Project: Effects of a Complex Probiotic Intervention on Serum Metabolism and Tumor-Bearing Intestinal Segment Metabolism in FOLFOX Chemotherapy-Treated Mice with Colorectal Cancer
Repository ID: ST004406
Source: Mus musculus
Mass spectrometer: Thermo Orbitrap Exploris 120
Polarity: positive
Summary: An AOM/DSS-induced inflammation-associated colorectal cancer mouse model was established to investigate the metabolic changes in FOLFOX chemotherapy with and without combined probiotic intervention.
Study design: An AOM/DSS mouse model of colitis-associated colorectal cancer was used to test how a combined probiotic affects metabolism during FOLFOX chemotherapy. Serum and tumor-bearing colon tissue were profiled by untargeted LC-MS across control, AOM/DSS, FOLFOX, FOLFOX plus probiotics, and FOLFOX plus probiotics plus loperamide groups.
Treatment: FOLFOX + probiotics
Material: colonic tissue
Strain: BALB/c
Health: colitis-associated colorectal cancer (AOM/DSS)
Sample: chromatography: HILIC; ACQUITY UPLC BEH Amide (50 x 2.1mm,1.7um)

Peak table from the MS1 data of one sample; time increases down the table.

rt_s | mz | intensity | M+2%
38 | 276.269 | 2.6e6 | -
38 | 754.534 | 2.6e6 | -
38 | 81.619 | 2.2e6 | -
38 | 716.558 | 2.0e6 | -
38 | 284.331 | 1.9e6 | -
38 | 302.283 | 1.5e6 | -
38 | 764.599 | 1.4e6 | -
38 | 184.073 | 1.2e6 | -
38 | 795.569 | 9.1e5 | -
38 | 778.535 | 9.0e5 | -
38 | 83.068 | 5.1e5 | -
38 | 85.395 | 4.8e5 | -
39 | 302.305 | 1.1e6 | -
39 | 770.509 | 9.0e5 | -
39 | 82.733 | 7.1e5 | -
39 | 189.644 | 3.4e5 | -
39 | 86.728 | 3.2e5 | -
39 | 84.947 | 3.2e5 | -
39 | 728.558 | 2.1e6 | -
39 | 366.336 | 1.6e6 | -
39 | 168.065 | 6.0e5 | -
40 | 700.526 | 2.7e6 | -
40 | 87.512 | 2.5e6 | -
40 | 794.564 | 2.3e6 | -
40 | 90.067 | 2.2e6 | -
40 | 721.593 | 2.0e6 | -
40 | 256.300 | 1.5e6 | -
40 | 727.545 | 1.5e6 | -
40 | 81.507 | 1.1e6 | -
40 | 84.733 | 1.1e6 | -
40 | 340.320 | 1.1e6 | -
40 | 730.573 | 1.1e6 | -
40 | 82.957 | 9.8e5 | -
40 | 84.062 | 7.0e5 | -
40 | 85.395 | 5.3e5 | -
40 | 690.542 | 5.0e5 | -
40 | 82.844 | 3.4e5 | -
40 | 88.062 | 2.4e5 | -
40 | 715.511 | 2.2e5 | -
41 | 81.395 | 2.7e6 | -
41 | 81.731 | 2.1e6 | -
41 | 733.588 | 8.6e5 | -
41 | 314.305 | 7.8e5 | -
41 | 771.066 | 4.3e5 | -
41 | 81.171 | 4.2e5 | -
41 | 184.206 | 3.3e5 | -
41 | 784.077 | 3.0e5 | -
41 | 83.618 | 2.6e5 | -
41 | 82.505 | 2.1e5 | -
41 | 729.560 | 1.0e6 | -
41 | 339.289 | 2.4e5 | -
41 | 208.154 | 2.3e5 | -
42 | 704.521 | 2.6e6 | -
42 | 760.512 | 1.6e6 | -
42 | 692.558 | 1.3e6 | -
42 | 82.729 | 3.7e5 | -
42 | 82.953 | 3.0e5 | -
42 | 79.842 | 2.8e5 | -
42 | 821.625 | 2.4e5 | -
43 | 771.569 | 1.1e6 | -
43 | 728.520 | 1.1e6 | -
43 | 78.505 | 7.6e5 | -
43 | 78.616 | 2.9e5 | -
43 | 113.071 | 2.1e5 | -
43 | 744.489 | 2.0e5 | -
43 | 81.731 | 2.5e6 | -
43 | 678.505 | 7.3e5 | -
43 | 81.842 | 5.3e5 | -
43 | 786.523 | 5.2e5 | -
43 | 300.191 | 5.1e5 | -
43 | 692.522 | 4.4e5 | -
43 | 87.736 | 4.2e5 | -
43 | 702.506 | 4.2e5 | -
43 | 810.500 | 3.4e5 | -
43 | 841.646 | 3.4e5 | -
43 | 826.596 | 3.3e5 | -
43 | 80.062 | 3.1e5 | -
43 | 772.073 | 2.7e5 | -
43 | 824.653 | 2.5e5 | -
43 | 511.302 | 2.5e5 | -
43 | 381.187 | 2.3e5 | -
43 | 79.614 | 1.9e5 | -
44 | 358.227 | 2.6e6 | -
44 | 88.112 | 1.5e6 | -
44 | 693.561 | 5.4e5 | -
44 | 714.505 | 4.0e5 | -
44 | 750.592 | 4.0e5 | -
44 | 674.510 | 2.8e5 | -
44 | 802.630 | 2.3e5 | -
44 | 80.066 | 2.0e5 | -
44 | 332.258 | 1.9e5 | -
45 | 207.097 | 1.5e6 | -
45 | 517.330 | 1.1e6 | -
45 | 244.190 | 8.0e5 | -
45 | 811.673 | 5.4e5 | -
45 | 529.529 | 4.5e5 | -
45 | 820.579 | 2.3e5 | -
45 | 815.688 | 2.0e5 | -
45 | 270.315 | 1.0e6 | -
45 | 226.180 | 9.3e5 | -
45 | 722.596 | 4.2e5 | -
45 | 679.508 | 3.6e5 | -
45 | 354.255 | 3.2e5 | -
45 | 509.287 | 3.1e5 | -
45 | 570.456 | 2.6e5 | -
45 | 758.062 | 2.4e5 | -
45 | 482.293 | 2.1e5 | -
45 | 707.573 | 1.9e5 | -
46 | 177.087 | 1.7e6 | -
46 | 217.118 | 8.2e5 | -
46 | 251.077 | 6.5e5 | -
46 | 212.118 | 5.9e5 | -
46 | 159.076 | 4.1e5 | -
46 | 187.107 | 3.7e5 | -
46 | 120.065 | 2.8e5 | -
46 | 817.648 | 2.7e5 | -
46 | 464.282 | 2.4e5 | -
46 | 522.285 | 2.1e5 | -
47 | 500.303 | 1.6e6 | -
47 | 316.320 | 8.4e5 | -
47 | 518.333 | 4.1e5 | -
47 | 690.505 | 3.8e5 | -
47 | 438.378 | 2.0e5 | -
47 | 166.049 | 9.0e5 | -
47 | 275.277 | 2.4e5 | -
48 | 108.055 | 2.2e6 | -
48 | 813.681 | 8.7e5 | -
48 | 346.331 | 8.4e5 | -
48 | 430.404 | 2.7e5 | -
48 | 99.091 | 2.4e5 | -
49 | 242.284 | 1.8e6 | -
49 | 232.129 | 7.5e5 | -
49 | 344.212 | 5.1e5 | -
49 | 214.118 | 4.9e5 | -
49 | 539.523 | 3.1e5 | -
49 | 802.592 | 3.1e5 | -
49 | 281.095 | 2.5e5 | -
49 | 104.107 | 1.1e6 | -
49 | 282.119 | 3.9e5 | -
49 | 102.091 | 1.9e5 | -
50 | 274.274 | 1.4e6 | -
50 | 189.066 | 8.5e5 | -
50 | 286.310 | 7.4e5 | -
50 | 362.305 | 2.0e5 | -
50 | 440.300 | 2.0e5 | -
51 | 811.664 | 7.2e5 | -
51 | 149.071 | 4.6e5 | -
51 | 367.172 | 3.1e5 | -
51 | 218.092 | 2.2e5 | -
51 | 868.643 | 2.1e5 | -
51 | 248.124 | 1.9e5 | -
51 | 173.071 | 2.4e6 | -
51 | 108.055 | 2.3e6 | -
51 | 538.519 | 6.3e5 | -
51 | 191.081 | 3.1e5 | -
51 | 221.092 | 2.4e5 | -
51 | 520.508 | 2.0e5 | -
52 | 183.061 | 5.0e5 | -
52 | 235.119 | 4.6e5 | -
52 | 180.087 | 4.2e5 | -
52 | 303.166 | 4.0e5 | -
52 | 81.045 | 2.5e5 | -
52 | 246.069 | 2.2e5 | -
53 | 302.305 | 1.8e6 | -
53 | 83.060 | 1.5e6 | -
53 | 226.159 | 5.8e5 | -
53 | 146.060 | 2.1e5 | -
53 | 326.088 | 8.8e5 | -
53 | 260.160 | 5.8e5 | -
53 | 214.253 | 4.5e5 | -
53 | 292.263 | 3.6e5 | -
53 | 400.305 | 3.2e5 | -
53 | 272.294 | 2.9e5 | -
53 | 284.294 | 2.6e5 | -
53 | 842.627 | 2.1e5 | -
53 | 100.076 | 2.0e5 | -
54 | 154.097 | 2.1e6 | -
54 | 262.139 | 7.0e5 | -
54 | 300.289 | 5.1e5 | -
54 | 199.999 | 5.0e5 | -
54 | 252.109 | 3.4e5 | -
54 | 282.279 | 2.6e5 | -
54 | 233.092 | 1.9e5 | -
55 | 200.103 | 2.7e6 | -
55 | 201.087 | 1.7e6 | -
55 | 110.071 | 7.7e5 | -
55 | 485.287 | 5.6e5 | -
55 | 132.102 | 5.2e5 | -
55 | 90.055 | 5.0e5 | -
55 | 215.102 | 5.0e5 | -
55 | 118.086 | 3.6e5 | -
55 | 337.237 | 1.9e5 | -
55 | 335.221 | 7.8e5 | -
55 | 137.046 | 7.6e5 | -
55 | 288.155 | 6.3e5 | -
55 | 175.086 | 3.6e5 | -
55 | 97.039 | 3.4e5 | -
55 | 273.090 | 2.9e5 | -
55 | 313.154 | 2.9e5 | -
55 | 169.060 | 2.8e5 | -
